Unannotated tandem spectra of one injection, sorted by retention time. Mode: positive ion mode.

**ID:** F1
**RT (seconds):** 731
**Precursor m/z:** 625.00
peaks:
100.0761  1456 / 201.0467  2549 / 279.0944  2578 / 522.5975  8721 / 523.6011  3247 /
562.3691  2971 / 562.8708  1849 / 583.3903  2603 / 584.3823  9028 / 584.8840  5518 /
585.3847  1833 / 606.3945  10000 / 606.8956  6152 / 607.3979  2407

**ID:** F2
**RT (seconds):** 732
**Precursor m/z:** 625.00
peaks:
100.0763  1542 / 201.0467  2720 / 279.0938  2764 / 522.5973  7188 / 523.6013  2451 /
562.3680  4492 / 562.8705  2416 / 583.3915  2494 / 584.3815  10000 / 584.8832  6055 /
585.3856  2068 / 606.3945  8374 / 606.8958  5298 / 607.3972  2096

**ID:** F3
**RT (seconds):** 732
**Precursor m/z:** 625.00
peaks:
100.0760  1615 / 201.0465  2549 / 279.0945  2722 / 522.5974  5630 / 523.6013  1902 /
562.3684  5674 / 562.8708  3237 / 583.3920  2234 / 584.3824  10000 / 584.8833  5708 /
585.3838  2236 / 606.3950  5605 / 606.8969  3782 / 607.3980  1538

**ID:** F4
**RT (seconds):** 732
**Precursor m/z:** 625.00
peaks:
201.0465  2781 / 279.0938  2959 / 522.5969  5059 / 523.6008  1682 / 540.3550  2620 /
562.3681  8213 / 562.8695  4824 / 563.3721  1696 / 583.3901  2229 / 584.3817  10000 /
584.8833  5977 / 585.3838  2267 / 606.3937  4373 / 606.8962  2825

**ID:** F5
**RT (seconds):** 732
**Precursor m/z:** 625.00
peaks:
100.0757  1814 / 201.0464  3352 / 279.0938  3455 / 522.5975  4431 / 540.3549  4014 /
540.8573  2047 / 562.3690  10000 / 562.8696  5674 / 563.3718  2075 / 583.3900  2314 /
584.3820  9287 / 584.8830  5771 / 585.3845  1823 / 606.3953  3171

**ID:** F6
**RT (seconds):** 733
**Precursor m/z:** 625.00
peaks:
100.0758  1902 / 201.0470  2854 / 279.0940  3052 / 522.5976  3760 / 540.3557  5581 /
540.8569  3035 / 562.3682  10000 / 562.8695  5771 / 563.3723  2208 / 582.3840  1395 /
583.3911  2240 / 584.3823  7524 / 584.8835  4270 / 606.3963  1504

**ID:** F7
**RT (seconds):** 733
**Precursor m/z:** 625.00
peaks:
100.0758  1813 / 124.0871  1531 / 201.0460  3643 / 279.0936  3750 / 518.3409  2102 /
522.5975  3506 / 540.3543  7578 / 540.8560  4192 / 562.3674  10000 / 562.8694  5903 /
563.3726  2233 / 583.3921  2229 / 584.3813  5249 / 584.8843  3201

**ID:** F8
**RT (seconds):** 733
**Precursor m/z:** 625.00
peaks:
100.0758  2142 / 201.0468  3611 / 279.0939  3342 / 518.3420  3506 / 518.8453  1849 /
522.5970  3040 / 540.3549  9771 / 540.8569  5171 / 562.3681  10000 / 562.8699  5688 /
563.3711  2136 / 583.3927  2378 / 584.3833  3391 / 584.8826  1753

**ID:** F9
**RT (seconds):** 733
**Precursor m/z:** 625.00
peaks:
100.0760  2377 / 201.0469  4016 / 279.0935  3772 / 443.3352  1584 / 518.3422  5093 /
518.8430  2446 / 522.5967  2622 / 540.3549  10000 / 540.8571  5923 / 541.3576  1697 /
562.3674  6904 / 562.8691  4072 / 583.3910  2098 / 584.3832  1954

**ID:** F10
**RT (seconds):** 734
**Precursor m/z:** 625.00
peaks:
100.0758  2325 / 124.0865  1670 / 201.0461  3550 / 242.2485  1804 / 279.0936  3682 /
518.3417  6431 / 518.8427  3408 / 522.5989  2517 / 540.3545  10000 / 540.8565  5972 /
541.3577  1979 / 562.3683  5405 / 562.8691  2786 / 583.3906  1842

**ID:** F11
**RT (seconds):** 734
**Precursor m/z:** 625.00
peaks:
100.0758  2795 / 124.0870  1926 / 201.0467  5537 / 279.0934  5869 / 443.3363  1937 /
496.3293  2993 / 518.3423  9365 / 518.8436  4939 / 522.5970  2595 / 540.3547  10000 /
540.8575  5962 / 562.3689  3540 / 562.8702  2087 / 583.3907  2197

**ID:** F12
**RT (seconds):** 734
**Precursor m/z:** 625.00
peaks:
100.0758  2822 / 124.0867  2039 / 201.0465  5776 / 279.0941  5361 / 443.3356  2227 /
496.3293  4324 / 518.3423  10000 / 518.8435  5464 / 522.5978  2343 / 540.3547  7876 /
540.8577  4219 / 562.3702  2308 / 582.3819  1946 / 583.3896  2360

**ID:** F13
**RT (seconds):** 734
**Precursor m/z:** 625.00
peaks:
100.0759  3262 / 124.0873  2354 / 201.0473  6738 / 279.0940  5503 / 443.3343  2322 /
496.3293  5815 / 496.8309  3049 / 518.3420  10000 / 518.8439  5547 / 519.3458  1959 /
522.5985  2123 / 540.3549  5225 / 540.8577  2856 / 583.3899  2090

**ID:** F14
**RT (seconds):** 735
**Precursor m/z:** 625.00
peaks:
100.0761  3577 / 124.0872  2554 / 201.0468  6733 / 279.0935  6641 / 437.3241  2373 /
443.3345  2642 / 474.3170  1953 / 496.3295  7715 / 496.8312  3650 / 518.3427  10000 /
518.8431  4788 / 540.3548  3440 / 582.3814  2164 / 583.3911  1996

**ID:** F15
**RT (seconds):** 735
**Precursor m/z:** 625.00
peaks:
100.0758  4324 / 124.0876  3320 / 201.0464  8120 / 207.0326  2454 / 279.0937  8423 /
437.3236  4082 / 443.3346  3047 / 474.3152  3340 / 496.3290  10000 / 496.8304  4702 /
518.3419  9492 / 518.8430  4858 / 540.3555  2556 / 582.3835  2554

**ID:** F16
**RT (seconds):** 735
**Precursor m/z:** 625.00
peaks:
100.0761  4775 / 124.0873  3413 / 201.0465  8584 / 207.0332  2666 / 279.0940  8032 /
437.3234  4780 / 443.3360  2971 / 469.0811  2305 / 474.3164  4287 / 496.3287  10000 /
496.8310  4807 / 518.3415  6108 / 518.8457  2825 / 582.3829  2676

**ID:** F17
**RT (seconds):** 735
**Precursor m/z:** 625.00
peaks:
100.0763  5762 / 124.0869  4143 / 201.0463  10000 / 207.0332  2891 / 279.0931  9683 /
437.3232  6616 / 443.3358  3716 / 474.3156  5986 / 474.8185  2939 / 487.3624  2947 /
496.3282  8960 / 496.8302  4749 / 518.3421  4258 / 582.3797  3152

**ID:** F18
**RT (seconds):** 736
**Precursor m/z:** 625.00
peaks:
100.0761  5703 / 124.0871  3479 / 201.0466  10000 / 279.0941  9697 / 437.3239  6450 /
443.3339  3542 / 457.3499  2656 / 474.3152  6562 / 474.8169  2737 / 481.3503  4722 /
487.3596  2720 / 496.3286  6953 / 496.8305  3484 / 582.3788  2343

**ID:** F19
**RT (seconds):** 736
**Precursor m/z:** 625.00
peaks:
100.0759  5444 / 124.0873  4250 / 201.0469  9741 / 279.0938  10000 / 437.3234  5527 /
443.3344  3501 / 457.3514  2449 / 474.3168  7017 / 474.8182  3467 / 481.3499  8701 /
487.3636  2754 / 496.3286  4343 / 525.3767  2461 / 582.3797  2568

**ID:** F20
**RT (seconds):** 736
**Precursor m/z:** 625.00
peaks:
100.0757  4080 / 124.0874  3149 / 201.0462  7300 / 279.0933  6699 / 437.3226  2915 /
443.3326  2217 / 457.3505  1803 / 474.3150  4033 / 474.8168  1819 / 481.3499  10000 /
482.3544  2081 / 496.3298  1978 / 525.3760  3352 / 562.4074  2188

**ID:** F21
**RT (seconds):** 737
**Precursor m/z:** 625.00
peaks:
100.0759  2771 / 124.0875  1864 / 201.0471  5083 / 279.0934  5649 / 437.3227  1365 /
443.3356  1843 / 452.3020  1427 / 474.3159  1927 / 481.3502  10000 / 482.3542  2103 /
487.3585  1272 / 525.3756  4895 / 562.4064  1697 / 569.4031  1344

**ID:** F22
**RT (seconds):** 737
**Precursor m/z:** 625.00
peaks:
100.0763  2460 / 124.0870  1635 / 201.0462  4294 / 279.0939  4590 / 443.3347  1608 /
452.3024  1377 / 474.3144  1146 / 481.3499  10000 / 482.3535  2432 / 487.3620  1119 /
525.3759  6104 / 526.3802  1606 / 562.4073  1641 / 569.4013  2455

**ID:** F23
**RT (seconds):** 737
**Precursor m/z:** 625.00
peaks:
100.0763  2188 / 124.0870  1461 / 201.0465  4263 / 279.0941  4148 / 443.3342  1421 /
457.3489  1010 / 481.3498  10000 / 482.3539  2520 / 525.3764  8159 / 526.3807  2181 /
562.4075  1145 / 569.4019  3904 / 570.4058  1000 / 613.4287  2072

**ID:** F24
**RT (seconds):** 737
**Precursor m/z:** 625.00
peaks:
100.0760  2087 / 124.0873  1625 / 201.0465  3940 / 279.0937  3628 / 443.3335  1359 /
457.3504  1060 / 481.3496  9170 / 482.3537  2201 / 525.3760  10000 / 526.3792  2271 /
569.4020  5620 / 570.4058  1608 / 613.4270  2825 / 614.4324  855

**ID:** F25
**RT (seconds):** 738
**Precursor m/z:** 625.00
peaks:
100.0757  1812 / 124.0877  1490 / 201.0461  3540 / 279.0937  3899 / 443.3332  1038 /
457.3503  934 / 481.3495  6885 / 482.3535  1771 / 525.3754  10000 / 526.3796  2622 /
569.4016  7402 / 570.4053  1937 / 613.4272  4058 / 614.4316  1078

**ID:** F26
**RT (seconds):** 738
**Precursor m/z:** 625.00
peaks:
100.0761  1821 / 124.0880  1396 / 201.0467  3782 / 279.0931  3372 / 443.3329  1118 /
481.3490  5073 / 482.3536  1052 / 487.3601  975 / 525.3758  10000 / 526.3792  2676 /
569.4017  8423 / 570.4043  2407 / 613.4267  5034 / 614.4306  1455

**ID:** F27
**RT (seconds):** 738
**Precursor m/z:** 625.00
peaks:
100.0753  1733 / 124.0867  1218 / 133.0859  901 / 194.1154  782 / 201.0461  3508 /
279.0934  3330 / 443.3346  1344 / 481.3504  3184 / 525.3757  9292 / 526.3787  2361 /
569.4013  10000 / 570.4052  2878 / 613.4270  6543 / 614.4321  1951

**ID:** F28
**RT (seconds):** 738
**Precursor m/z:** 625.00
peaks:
100.0760  1907 / 124.0873  1395 / 194.1155  1186 / 201.0468  3689 / 279.0932  3440 /
443.3334  1276 / 481.3499  1742 / 487.3616  989 / 525.3765  8057 / 526.3802  1824 /
569.4022  10000 / 570.4059  2942 / 613.4278  7578 / 614.4313  2090

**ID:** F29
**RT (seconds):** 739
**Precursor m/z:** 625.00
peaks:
100.0762  2255 / 124.0873  1610 / 133.0869  1042 / 194.1156  1677 / 201.0464  3955 /
279.0940  4314 / 443.3360  1569 / 525.3754  5884 / 526.3816  1399 / 569.4020  10000 /
570.4053  2651 / 612.4125  1080 / 613.4277  8208 / 614.4308  2377

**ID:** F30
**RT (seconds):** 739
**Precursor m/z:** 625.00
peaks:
100.0760  2927 / 124.0866  2129 / 194.1160  1885 / 201.0467  5864 / 279.0937  5615 /
443.3332  2156 / 457.3507  1357 / 487.3637  1353 / 525.3757  4377 / 569.4028  10000 /
570.4069  2898 / 612.4114  1908 / 613.4291  9746 / 614.4332  2671

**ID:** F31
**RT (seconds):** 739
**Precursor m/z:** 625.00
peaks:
100.0760  4656 / 124.0871  3318 / 194.1161  2125 / 201.0464  7798 / 279.0942  8115 /
443.3342  3020 / 487.3629  2109 / 525.3760  2793 / 569.4021  8853 / 570.4060  2455 /
612.4116  2476 / 613.4268  10000 / 614.4319  2625 / 615.5197  2317

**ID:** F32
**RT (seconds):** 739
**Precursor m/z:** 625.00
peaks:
100.0759  4939 / 124.0871  3457 / 201.0465  10000 / 279.0934  9233 / 443.3343  3030 /
457.3499  2256 / 485.3838  2413 / 487.3629  2402 / 569.4014  5010 / 612.4152  3840 /
612.9126  2145 / 613.4274  8398 / 614.4311  1978 / 615.5189  2703

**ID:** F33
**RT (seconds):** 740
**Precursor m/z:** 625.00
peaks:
100.0760  6440 / 124.0873  3909 / 201.0466  10000 / 279.0934  9619 / 301.0767  2004 /
443.3339  3684 / 457.3489  2361 / 485.3828  2192 / 487.3640  2747 / 569.4034  2712 /
612.4130  4558 / 612.9172  3057 / 613.4258  5381 / 615.5170  2683

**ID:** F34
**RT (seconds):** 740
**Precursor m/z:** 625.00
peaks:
100.0762  5527 / 124.0872  4036 / 133.0868  2124 / 201.0468  9287 / 279.0937  10000 /
433.3780  2891 / 443.3355  3733 / 457.3500  1978 / 485.3820  2512 / 487.3640  2445 /
612.4122  5308 / 612.9141  3608 / 613.4227  3018 / 615.5180  1969

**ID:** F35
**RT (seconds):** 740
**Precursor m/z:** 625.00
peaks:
100.0760  5732 / 124.0874  4348 / 201.0463  9331 / 279.0938  10000 / 399.3085  2137 /
413.3251  2133 / 433.3762  7041 / 443.3351  3557 / 457.3504  2362 / 485.3820  2649 /
487.3635  2590 / 612.4125  6118 / 612.9136  3567 / 617.4584  2053

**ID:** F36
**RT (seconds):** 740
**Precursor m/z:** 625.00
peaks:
100.0762  4736 / 124.0872  3125 / 201.0467  8350 / 279.0932  8184 / 399.3086  1548 /
433.3759  10000 / 434.3792  1893 / 443.3352  2903 / 457.3508  1925 / 485.3826  2170 /
487.3613  1932 / 612.4119  5127 / 612.9136  3450 / 617.4595  2485

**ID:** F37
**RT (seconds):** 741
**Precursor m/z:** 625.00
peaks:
100.0763  3237 / 124.0868  2024 / 201.0468  5522 / 279.0933  5532 / 433.3764  10000 /
434.3800  2417 / 443.3351  2229 / 457.3505  1444 / 485.3823  1516 / 487.3618  1312 /
612.4132  4426 / 612.9150  2617 / 613.4139  1228 / 617.4595  2556

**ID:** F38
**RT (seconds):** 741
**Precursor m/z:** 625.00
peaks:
100.0761  2382 / 124.0870  1901 / 200.2026  1102 / 201.0470  4534 / 279.0938  5103 /
433.3769  10000 / 434.3807  2627 / 443.3351  1641 / 485.3812  1080 / 487.3632  1096 /
573.4362  1130 / 612.4116  3677 / 612.9134  2086 / 617.4604  2559

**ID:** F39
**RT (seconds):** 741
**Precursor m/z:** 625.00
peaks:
100.0760  2271 / 124.0873  1755 / 200.2010  1187 / 201.0467  4038 / 279.0934  4011 /
433.3767  10000 / 434.3806  2283 / 443.3345  1512 / 457.3495  1123 / 485.3818  1224 /
573.4332  1562 / 612.4116  3777 / 612.9139  2234 / 617.4604  3105

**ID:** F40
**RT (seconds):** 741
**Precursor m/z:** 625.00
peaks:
100.0759  2881 / 124.0871  2032 / 200.2016  1368 / 201.0462  5488 / 279.0938  4868 /
433.3765  10000 / 434.3813  2477 / 443.3353  1819 / 485.3815  1357 / 573.4355  2595 /
612.4115  4736 / 612.9138  2891 / 613.4142  1309 / 617.4601  4011

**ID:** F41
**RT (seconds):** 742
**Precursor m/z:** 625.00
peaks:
100.0761  3833 / 124.0877  2815 / 201.0466  7148 / 279.0936  6929 / 433.3766  10000 /
434.3808  2469 / 443.3327  2264 / 457.3519  1703 / 485.3815  2454 / 529.4088  2854 /
573.4335  4587 / 612.4122  6538 / 612.9135  4343 / 617.4598  5415

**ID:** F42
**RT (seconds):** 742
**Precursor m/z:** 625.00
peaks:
100.0758  4978 / 124.0871  3999 / 201.0463  9424 / 279.0936  9238 / 433.3759  8057 /
441.3551  2423 / 443.3350  3184 / 485.3816  3982 / 529.4081  5459 / 573.4339  7822 /
612.4117  10000 / 612.9145  6406 / 613.4153  2747 / 617.4593  6182

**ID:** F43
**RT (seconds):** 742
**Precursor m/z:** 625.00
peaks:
100.0757  4580 / 124.0871  3687 / 201.0467  8843 / 279.0938  8901 / 433.3778  4336 /
441.3539  3276 / 443.3340  2793 / 485.3817  5952 / 529.4078  6660 / 573.4334  7515 /
612.4116  10000 / 612.9149  6401 / 613.4175  2852 / 617.4590  3604

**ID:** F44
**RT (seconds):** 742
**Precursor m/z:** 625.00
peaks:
100.0755  4792 / 124.0869  3318 / 201.0466  9023 / 279.0945  8296 / 397.3293  2817 /
441.3554  4529 / 443.3355  3013 / 485.3816  7173 / 529.4083  7769 / 573.4344  6909 /
612.4114  10000 / 612.9136  6631 / 613.4160  2472 / 617.4627  2585

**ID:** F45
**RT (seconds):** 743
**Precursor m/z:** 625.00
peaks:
100.0760  4622 / 124.0868  2925 / 201.0473  9458 / 279.0942  8428 / 397.3293  3970 /
441.3544  6226 / 443.3347  3044 / 485.3811  8794 / 529.4073  7891 / 550.6309  2340 /
573.4349  4653 / 612.4120  10000 / 612.9139  6670 / 613.4172  2491

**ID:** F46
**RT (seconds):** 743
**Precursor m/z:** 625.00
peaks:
100.0763  4324 / 124.0878  3262 / 201.0463  7847 / 279.0934  7573 / 397.3293  4832 /
441.3551  7329 / 443.3357  2771 / 485.3821  9766 / 529.4074  7505 / 550.6306  2979 /
573.4341  3523 / 612.4114  10000 / 612.9146  6714 / 613.4170  2720

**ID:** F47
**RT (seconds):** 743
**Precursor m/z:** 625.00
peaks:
100.0763  4341 / 124.0873  2927 / 201.0468  7520 / 279.0939  7939 / 397.3292  5244 /
441.3547  8276 / 443.3352  2891 / 485.3806  9473 / 486.3843  2040 / 529.4067  5649 /
550.6298  2891 / 612.4114  10000 / 612.9150  6509 / 613.4189  2910

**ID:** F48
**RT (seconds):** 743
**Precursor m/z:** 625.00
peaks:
100.0759  3928 / 124.0875  3083 / 201.0468  8306 / 279.0938  8867 / 397.3287  5303 /
441.3547  8789 / 443.3359  2976 / 485.3809  8662 / 487.3606  1926 / 529.4097  4656 /
550.6284  4385 / 612.4132  10000 / 612.9153  6831 / 613.4191  3010

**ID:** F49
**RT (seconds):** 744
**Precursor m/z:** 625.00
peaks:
100.0758  3870 / 124.0870  2937 / 201.0464  7192 / 279.0939  7559 / 397.3296  4924 /
441.3539  8745 / 443.3354  2993 / 485.3810  6572 / 529.4086  2878 / 550.6280  10000 /
551.6321  3279 / 612.4120  9458 / 612.9162  5693 / 613.4211  3013

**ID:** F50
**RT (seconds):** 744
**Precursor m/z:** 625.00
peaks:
100.0758  1698 / 124.0879  1355 / 201.0465  3066 / 279.0943  2944 / 311.2943  1384 /
397.3292  1676 / 441.3547  3022 / 443.3352  1267 / 485.3816  2164 / 550.6288  10000 /
551.6321  3638 / 612.4117  3779 / 612.9149  2191 / 613.4213  1157

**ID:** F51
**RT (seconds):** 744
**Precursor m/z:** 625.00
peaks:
100.0758  858 / 124.0876  679 / 201.0466  1481 / 279.0941  1530 / 311.2951  779 /
397.3285  593 / 441.3548  1116 / 443.3338  586 / 485.3813  626 / 550.6283  10000 /
551.6323  3975 / 552.6359  629 / 612.4124  1772 / 612.9131  1082

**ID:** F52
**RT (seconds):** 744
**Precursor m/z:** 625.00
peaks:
100.0760  550 / 124.0871  378 / 201.0468  969 / 279.0933  958 / 311.2951  499 /
437.3032  302 / 441.3544  428 / 443.3363  321 / 550.6284  10000 / 551.6321  3875 /
552.6362  695 / 612.4124  985 / 612.9148  605 / 613.4175  309

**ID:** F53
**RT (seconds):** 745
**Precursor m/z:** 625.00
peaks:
100.0760  376 / 124.0877  290 / 201.0472  693 / 279.0934  689 / 301.0766  201 /
311.2956  422 / 437.3033  266 / 441.3560  226 / 443.3355  232 / 550.6288  10000 /
551.6320  3938 / 552.6352  683 / 612.4127  651 / 612.9145  388

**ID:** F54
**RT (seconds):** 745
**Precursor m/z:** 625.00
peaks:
100.0757  342 / 124.0868  211 / 201.0466  616 / 279.0932  526 / 311.2952  313 /
437.3034  229 / 443.3358  201 / 550.6287  10000 / 551.6319  3940 / 552.6351  717 /
612.4122  497 / 612.9141  332

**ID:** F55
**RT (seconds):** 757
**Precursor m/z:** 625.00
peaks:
100.0759  3997 / 124.0873  2847 / 201.0470  7500 / 256.2639  10000 / 279.0936  7090 /
338.3423  7559 / 355.0697  4543 / 371.1021  1898 / 443.3352  2705 / 457.3498  1489 /
487.3613  1670 / 550.6306  2979 / 567.3876  4019 / 575.5023  3110

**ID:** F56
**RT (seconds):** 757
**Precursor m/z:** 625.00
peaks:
100.0756  4678 / 124.0872  3438 / 201.0469  10000 / 256.2633  8999 / 266.9998  2898 /
279.0941  9531 / 338.3423  6348 / 355.0700  7925 / 356.0717  2316 / 371.1020  4163 /
443.3344  3142 / 550.6285  3508 / 567.3862  3303 / 575.5042  4573

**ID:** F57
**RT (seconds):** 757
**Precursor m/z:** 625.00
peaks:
100.0760  3833 / 201.0464  7402 / 207.0327  2445 / 223.0647  2380 / 256.2640  5015 /
266.9998  3413 / 279.0935  7031 / 281.0516  2778 / 338.3422  3047 / 355.0700  10000 /
356.0706  3030 / 371.1014  5098 / 550.6303  2659 / 575.5027  3423

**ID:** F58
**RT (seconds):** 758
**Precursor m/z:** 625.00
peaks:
100.0756  2974 / 124.0873  2039 / 201.0464  5601 / 207.0330  2532 / 223.0640  2292 /
266.9997  3936 / 279.0934  5835 / 281.0520  2854 / 341.0192  2169 / 355.0699  10000 /
356.0706  2795 / 371.1011  5098 / 550.6294  2087 / 575.5037  2786

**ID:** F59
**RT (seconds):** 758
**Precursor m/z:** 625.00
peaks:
100.0758  2554 / 124.0875  1547 / 201.0470  4851 / 207.0324  2590 / 223.0640  2428 /
266.9995  3994 / 279.0937  4839 / 281.0515  2925 / 341.0178  2372 / 355.0700  10000 /
356.0707  2910 / 357.0686  1804 / 371.1005  5078 / 575.5046  2600

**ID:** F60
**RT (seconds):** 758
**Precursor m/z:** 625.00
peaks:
100.0760  2351 / 201.0470  4199 / 207.0326  2612 / 223.0641  2427 / 266.9999  4004 /
279.0941  4297 / 281.0516  2827 / 341.0178  2515 / 355.0702  10000 / 356.0714  3079 /
357.0690  1635 / 371.1015  5205 / 372.1027  1731 / 575.5033  2035

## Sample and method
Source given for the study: cover crops
Preparation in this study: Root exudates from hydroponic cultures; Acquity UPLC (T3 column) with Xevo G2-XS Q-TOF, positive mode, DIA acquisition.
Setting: hydroponic
Method: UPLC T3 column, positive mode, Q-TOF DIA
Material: root exudate
Data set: CoverCrop RootExudates LCMS/MS DIA
